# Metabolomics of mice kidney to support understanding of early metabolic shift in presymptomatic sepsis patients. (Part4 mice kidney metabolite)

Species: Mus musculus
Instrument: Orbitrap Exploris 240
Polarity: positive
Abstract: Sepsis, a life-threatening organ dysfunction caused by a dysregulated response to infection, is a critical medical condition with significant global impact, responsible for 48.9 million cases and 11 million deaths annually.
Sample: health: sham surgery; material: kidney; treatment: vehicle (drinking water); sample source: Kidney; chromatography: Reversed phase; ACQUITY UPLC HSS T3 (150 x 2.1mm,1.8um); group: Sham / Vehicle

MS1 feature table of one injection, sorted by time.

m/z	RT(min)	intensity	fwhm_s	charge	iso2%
446.273	5.84	2.0e5	3	-	-
288.192	5.84	1.9e5	3	-	-
366.219	5.84	1.8e5	3	-	-
254.094	5.85	1.1e6	3	1	30
143.118	5.85	5.1e5	3	-	-
476.266	5.85	3.4e5	3	-	-
211.105	5.85	3.1e5	3	-	-
247.129	5.85	2.6e5	3	-	-
373.281	5.85	2.5e5	3	-	-
223.108	5.86	9.6e5	3	-	-
597.374	5.86	3.3e5	3	1	-
573.277	5.86	2.5e5	3	2	-
572.259	5.86	2.3e5	3	2	-
607.331	5.86	2.2e5	3	2	-
157.133	5.87	9.9e5	3	1	-
405.271	5.87	7.1e5	3	-	-
500.233	5.87	2.6e5	3	-	-
478.251	5.87	2.6e5	3	-	-
544.765	5.87	2.4e5	3	-	-
303.064	5.87	2.3e5	3	-	-
458.309	5.87	2.0e5	3	-	-
241.095	5.87	1.9e5	3	-	-
642.044	5.87	1.8e5	4	3	-
274.176	5.87	1.8e5	3	-	-
87.044	5.88	9.4e5	3	-	-
101.023	5.88	5.9e5	3	-	-
155.031	5.88	5.8e5	3	-	-
185.128	5.88	5.7e5	3	1	-
133.049	5.88	5.3e5	3	-	-
423.235	5.88	2.7e5	3	-	-
398.572	5.88	2.5e5	3	-	-
256.850	5.89	9.0e5	3	3	-
300.217	5.89	8.0e5	3	1	-
255.132	5.89	7.6e5	5	-	-
286.176	5.89	4.2e5	3	-	-
312.153	5.89	3.8e5	3	-	-
692.373	5.89	3.0e5	3	1	-
290.171	5.89	3.0e5	3	-	-
306.145	5.89	2.9e5	3	-	-
502.298	5.89	2.5e5	3	-	-
205.071	5.89	2.4e5	3	-	-
342.143	5.89	2.4e5	3	-	-
227.053	5.89	1.9e5	3	-	-
401.287	5.89	1.5e5	3	-	-
120.065	5.89	1.4e5	3	-	-
359.229	5.91	6.8e5	3	-	-
215.139	5.91	5.0e5	3	-	-
522.304	5.91	4.3e5	3	-	-
497.739	5.91	2.6e5	3	-	-
407.185	5.92	1.0e6	3	-	-
80.049	5.92	5.5e5	101	-	-
269.159	5.92	4.0e5	3	-	-
254.094	5.92	3.0e5	3	-	-
245.150	5.92	2.9e5	3	-	-
333.192	5.92	2.9e5	3	-	-
331.198	5.92	2.3e5	4	-	-
530.265	5.92	2.1e5	3	2	-
453.233	5.92	1.8e5	3	-	-
253.128	5.93	7.2e5	3	-	-
501.754	5.93	5.9e5	3	2	-
308.197	5.93	3.4e5	3	-	-
270.155	5.93	1.9e5	3	-	-
350.171	5.93	1.9e5	3	-	-
451.259	5.93	1.9e5	3	2	-
456.743	5.94	1.1e6	3	2	-
118.086	5.94	9.3e5	77	1	-
258.170	5.94	3.4e5	3	-	-
159.102	5.94	3.2e5	3	-	-
499.252	5.94	2.6e5	3	-	-
509.955	5.94	2.6e5	3	3	-
589.109	5.94	2.2e5	3	-	-
784.808	5.94	2.1e5	3	3	-
347.193	5.94	1.7e5	4	-	-
85.065	5.94	1.7e5	3	-	-
588.858	5.94	1.6e5	3	-	-
585.374	5.94	1.4e5	3	-	-
278.117	5.95	1.1e6	3	-	-
237.123	5.95	9.5e5	3	-	-
300.099	5.95	8.3e5	3	-	-
428.287	5.95	7.8e5	3	2	-
476.249	5.95	3.9e5	3	-	-
344.211	5.95	3.4e5	3	-	-
264.188	5.95	2.5e5	3	-	-
471.803	5.95	1.8e5	3	2	-
659.852	5.95	1.7e5	3	2	-
253.152	5.96	6.5e5	3	-	-
288.192	5.96	4.5e5	3	-	-
344.228	5.96	3.5e5	3	-	-
526.863	5.96	2.7e5	7	2	-
175.123	5.96	2.7e5	3	-	-
310.174	5.96	2.2e5	3	-	-
199.144	5.96	1.7e5	3	-	-
552.969	5.96	1.7e5	3	3	-
361.198	5.97	5.0e5	3	-	-
419.227	5.97	3.4e5	3	-	-
293.190	5.97	3.0e5	5	-	-
351.693	5.97	2.7e5	3	-	-
136.062	5.97	1.4e5	3	-	-
336.203	5.98	7.6e5	3	-	-
246.145	5.98	4.8e5	3	-	-
268.127	5.98	3.0e5	3	-	-
283.126	5.98	2.9e5	3	-	-
331.198	5.98	2.5e5	3	-	-
353.180	5.98	2.4e5	3	-	-
467.961	5.98	2.1e5	2	-	-
334.161	5.98	2.0e5	3	-	-
254.094	6.00	1.6e6	3	1	32
519.783	6.00	7.1e5	3	2	-
542.043	6.00	4.6e5	3	-	-
671.054	6.00	4.1e5	3	3	-
722.053	6.00	3.6e5	3	3	-
658.341	6.00	3.6e5	2	3	-
670.320	6.00	3.5e5	3	2	-
436.570	6.00	3.5e5	3	3	-
541.792	6.00	3.4e5	3	2	-
654.350	6.00	2.6e5	3	2	-
335.188	6.00	2.5e5	3	-	-
447.215	6.00	2.4e5	3	3	-
443.790	6.00	2.2e5	3	2	-
601.335	6.00	2.2e5	4	1	-
165.112	6.00	1.5e5	4	-	-
71.541	6.00	1.5e5	3	-	-
332.218	6.00	1.4e5	4	-	-
183.149	6.00	1.4e5	3	-	-
256.175	6.01	8.0e5	3	-	-
133.086	6.01	5.7e5	3	-	-
533.257	6.01	2.8e5	3	-	-
241.095	6.01	2.1e5	3	-	-
177.112	6.01	1.8e5	3	-	-
446.243	6.01	1.7e5	3	-	-
215.139	6.01	1.5e5	3	-	-
195.113	6.01	1.5e5	3	-	-
274.213	6.02	5.3e5	3	-	-
267.134	6.02	4.7e5	2	-	-
317.179	6.02	4.1e5	3	3	-
359.229	6.02	2.4e5	3	-	-
364.755	6.02	2.3e5	3	-	-
251.106	6.02	2.3e5	3	-	-
229.118	6.02	2.2e5	3	-	-
362.759	6.02	2.0e5	3	-	-
661.878	6.02	1.5e5	3	-	-
475.265	6.03	1.4e6	3	2	-
219.134	6.03	7.3e5	3	-	-
351.243	6.03	5.0e5	3	3	-
526.361	6.03	4.0e5	3	-	-
630.844	6.03	2.6e5	3	-	-
241.116	6.03	2.3e5	3	-	-
375.767	6.03	2.0e5	3	2	-
171.113	6.03	1.9e5	3	-	-
354.706	6.03	1.9e5	3	2	-
304.187	6.03	1.9e5	5	-	-
269.111	6.03	1.9e5	3	-	-
201.123	6.03	1.7e5	3	-	-
326.169	6.03	1.7e5	5	-	-
423.258	6.04	5.6e5	3	2	-
581.870	6.04	3.7e5	3	2	-
296.158	6.04	3.6e5	3	-	-
302.207	6.04	3.3e5	3	-	-
677.012	6.04	1.6e5	3	3	-
274.176	6.05	1.2e6	3	1	-
302.166	6.05	1.1e6	3	2	-
69.045	6.05	6.3e5	21	-	-
603.326	6.05	5.4e5	3	-	-
650.369	6.05	4.8e5	3	2	-
433.914	6.05	4.6e5	3	3	-
313.186	6.05	3.6e5	5	-	-
526.827	6.05	1.7e5	3	-	-
142.159	6.05	1.5e5	3	-	-
421.219	6.06	8.9e5	3	2	-
257.093	6.06	4.2e5	3	-	-
437.187	6.06	3.7e5	3	2	-
451.267	6.06	3.6e5	3	-	-
292.133	6.06	3.5e5	3	-	-
556.844	6.06	2.8e5	3	2	-
570.349	6.06	2.5e5	3	-	-
292.201	6.06	2.5e5	3	-	-
819.448	6.06	2.5e5	3	1	-
458.222	6.06	1.9e5	3	-	-
398.738	6.06	1.9e5	3	-	-
218.085	6.06	1.5e5	3	-	-
822.736	6.07	9.2e5	3	3	-
586.772	6.07	8.4e5	3	2	-
260.160	6.07	5.6e5	3	-	-
275.100	6.07	5.1e5	3	-	-
453.259	6.07	4.7e5	3	-	-
617.555	6.07	4.6e5	3	-	-
592.362	6.07	4.2e5	3	2	-
617.304	6.07	4.0e5	3	2	-
536.828	6.07	3.2e5	2	-	-
242.150	6.07	2.9e5	3	-	-
603.048	6.07	2.6e5	3	2	-
306.179	6.07	2.5e5	5	2	-
347.145	6.07	1.4e5	3	-	-
492.262	6.08	1.3e6	3	2	-
469.277	6.08	1.1e6	3	1	-
244.154	6.08	7.8e5	3	-	-
803.729	6.08	6.5e5	3	3	-
606.877	6.08	4.8e5	3	2	-
117.091	6.08	2.8e5	7	-	-
603.298	6.08	2.7e5	3	-	-
